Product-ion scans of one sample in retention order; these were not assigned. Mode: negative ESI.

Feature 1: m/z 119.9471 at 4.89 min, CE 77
INTENSE: 61.988
MODERATE: 119.947

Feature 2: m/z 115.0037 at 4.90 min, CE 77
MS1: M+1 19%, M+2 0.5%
INTENSE: 71.014,115.004
MODERATE: 41.003,43.019,44.998

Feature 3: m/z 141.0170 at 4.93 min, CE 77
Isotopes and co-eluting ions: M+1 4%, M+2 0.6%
INTENSE: 59.014

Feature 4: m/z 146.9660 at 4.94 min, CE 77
INTENSE: 61.988

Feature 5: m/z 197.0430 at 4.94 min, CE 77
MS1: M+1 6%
INTENSE: 61.988
MODERATE: 178.984
FAINT: 76.970,126.056

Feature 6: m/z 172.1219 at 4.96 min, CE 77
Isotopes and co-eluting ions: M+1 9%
INTENSE: 73.015,154.089,172.122

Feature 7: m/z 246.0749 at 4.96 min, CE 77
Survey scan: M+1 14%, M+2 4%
INTENSE: 147.045,164.072
MODERATE: 72.009

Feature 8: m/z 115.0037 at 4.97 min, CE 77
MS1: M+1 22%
INTENSE: 71.014,115.004
MODERATE: 41.003,43.019,44.998

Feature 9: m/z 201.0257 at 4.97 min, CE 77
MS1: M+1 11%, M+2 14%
INTENSE: 59.014
MODERATE: 157.036,201.026

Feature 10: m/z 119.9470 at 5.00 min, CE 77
INTENSE: 61.988
MODERATE: 79.958,119.947

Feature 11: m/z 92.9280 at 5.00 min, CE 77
INTENSE: 46.393,51.883,81.630,92.928

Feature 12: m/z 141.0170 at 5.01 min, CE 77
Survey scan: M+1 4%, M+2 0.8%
INTENSE: 59.014

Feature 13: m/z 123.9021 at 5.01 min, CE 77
INTENSE: 123.902
FAINT: 41.999,51.007,61.988,69.018,94.030

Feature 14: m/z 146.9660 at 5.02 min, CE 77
INTENSE: 61.988

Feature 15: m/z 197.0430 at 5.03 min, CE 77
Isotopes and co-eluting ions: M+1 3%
INTENSE: 61.988
MODERATE: 178.984

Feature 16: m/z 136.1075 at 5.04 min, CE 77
INTENSE: 136.108

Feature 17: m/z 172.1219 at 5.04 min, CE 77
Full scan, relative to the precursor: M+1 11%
INTENSE: 73.015,154.089,172.122
MODERATE: 61.988,154.947
FAINT: 134.047

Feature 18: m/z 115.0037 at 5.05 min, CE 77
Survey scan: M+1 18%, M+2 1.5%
INTENSE: 71.014,115.004
MODERATE: 41.003,43.019,44.998,71.050,87.009

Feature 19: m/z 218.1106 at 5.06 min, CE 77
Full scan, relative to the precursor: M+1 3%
INTENSE: 136.108
MODERATE: 59.014

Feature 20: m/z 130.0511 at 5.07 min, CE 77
INTENSE: 86.025
MODERATE: 130.052

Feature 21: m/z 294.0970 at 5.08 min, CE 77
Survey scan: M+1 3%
INTENSE: 136.108,294.097
MODERATE: 59.014
FAINT: 135.104,250.070

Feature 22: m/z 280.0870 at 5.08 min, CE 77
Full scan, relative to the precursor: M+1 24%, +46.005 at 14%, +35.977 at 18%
INTENSE: 150.042
MODERATE: 61.988,66.010,133.016

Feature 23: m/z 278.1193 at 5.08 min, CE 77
INTENSE: 136.108
MODERATE: 59.014,61.988,236.109,278.119

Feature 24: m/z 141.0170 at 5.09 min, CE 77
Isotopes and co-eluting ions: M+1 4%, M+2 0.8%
INTENSE: 59.014

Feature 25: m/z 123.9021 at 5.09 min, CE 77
INTENSE: 123.902
FAINT: 41.999,52.921,61.988,79.958,94.030,105.039

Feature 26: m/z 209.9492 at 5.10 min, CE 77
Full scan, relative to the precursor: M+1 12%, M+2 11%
INTENSE: 61.988
MODERATE: 209.949

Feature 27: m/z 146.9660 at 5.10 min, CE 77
INTENSE: 61.988

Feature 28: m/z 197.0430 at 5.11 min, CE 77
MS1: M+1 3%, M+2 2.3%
INTENSE: 61.988
MODERATE: 126.056,178.984

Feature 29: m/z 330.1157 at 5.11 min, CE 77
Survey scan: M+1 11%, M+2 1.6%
INTENSE: 61.988

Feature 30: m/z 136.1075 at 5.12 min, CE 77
INTENSE: 136.108

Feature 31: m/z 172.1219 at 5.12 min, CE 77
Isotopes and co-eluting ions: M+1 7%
INTENSE: 73.015,154.089,154.948,172.122
MODERATE: 61.988,76.970
FAINT: 41.999

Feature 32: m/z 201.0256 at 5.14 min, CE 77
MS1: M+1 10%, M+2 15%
INTENSE: 59.014
MODERATE: 157.036,201.026

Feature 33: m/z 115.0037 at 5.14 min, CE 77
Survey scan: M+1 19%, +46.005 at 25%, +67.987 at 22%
INTENSE: 71.014,115.004
MODERATE: 41.003,43.019,44.998,59.014,71.050
FAINT: 68.996

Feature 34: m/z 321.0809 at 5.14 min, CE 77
INTENSE: 71.014,226.089,260.060,304.067
MODERATE: 76.970,94.981,138.017,172.079,188.038,189.040,232.045,240.086,286.056

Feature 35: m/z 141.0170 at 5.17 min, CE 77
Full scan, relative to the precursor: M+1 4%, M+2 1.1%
INTENSE: 59.014

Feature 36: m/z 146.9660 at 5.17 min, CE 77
INTENSE: 61.988

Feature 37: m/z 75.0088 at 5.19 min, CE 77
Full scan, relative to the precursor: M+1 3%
INTENSE: 75.009
FAINT: 72.993

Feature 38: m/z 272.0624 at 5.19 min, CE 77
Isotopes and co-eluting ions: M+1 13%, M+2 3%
INTENSE: 61.988

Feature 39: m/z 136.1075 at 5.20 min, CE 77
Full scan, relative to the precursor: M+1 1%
INTENSE: 136.108

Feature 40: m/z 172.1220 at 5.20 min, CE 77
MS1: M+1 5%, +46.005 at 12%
INTENSE: 73.015,154.089,154.947,172.122
MODERATE: 61.988,76.970,107.097,134.047
FAINT: 56.062

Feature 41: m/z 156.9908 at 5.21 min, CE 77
INTENSE: 59.014
MODERATE: 112.923

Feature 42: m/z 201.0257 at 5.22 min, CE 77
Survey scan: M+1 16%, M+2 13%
INTENSE: 59.014
MODERATE: 157.036,201.026

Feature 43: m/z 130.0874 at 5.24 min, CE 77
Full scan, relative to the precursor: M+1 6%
INTENSE: 130.087
FAINT: 86.025

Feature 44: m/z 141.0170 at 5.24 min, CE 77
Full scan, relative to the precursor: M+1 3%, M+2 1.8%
INTENSE: 59.014

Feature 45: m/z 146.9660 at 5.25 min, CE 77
INTENSE: 61.988

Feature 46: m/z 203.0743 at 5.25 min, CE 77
INTENSE: 59.014,100.960,116.051
MODERATE: 109.143

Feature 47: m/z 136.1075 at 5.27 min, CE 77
INTENSE: 136.108

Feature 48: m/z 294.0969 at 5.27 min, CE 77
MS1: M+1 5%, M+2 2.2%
INTENSE: 136.108,294.097
MODERATE: 59.014

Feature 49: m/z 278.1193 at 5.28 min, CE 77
INTENSE: 136.108
MODERATE: 59.014,61.988,236.109,278.119

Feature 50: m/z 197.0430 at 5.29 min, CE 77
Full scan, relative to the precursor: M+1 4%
INTENSE: 61.988
MODERATE: 76.970,178.984

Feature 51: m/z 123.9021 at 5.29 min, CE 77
INTENSE: 123.902
FAINT: 41.999,61.988,79.957,94.030

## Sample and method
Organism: Mus musculus
MS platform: Thermo orbitrap exploris 240
This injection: material: differentiated brown adipocytes; treatment: 13C-labelled BCAA (Leu, Ile, Val) tracer; genotype: control (empty vector); time: 6 h; Cell; chromatography: HILIC; ACQUITY UPLC BEH Amide (100 × 2.1mm, 1.7um)
Study: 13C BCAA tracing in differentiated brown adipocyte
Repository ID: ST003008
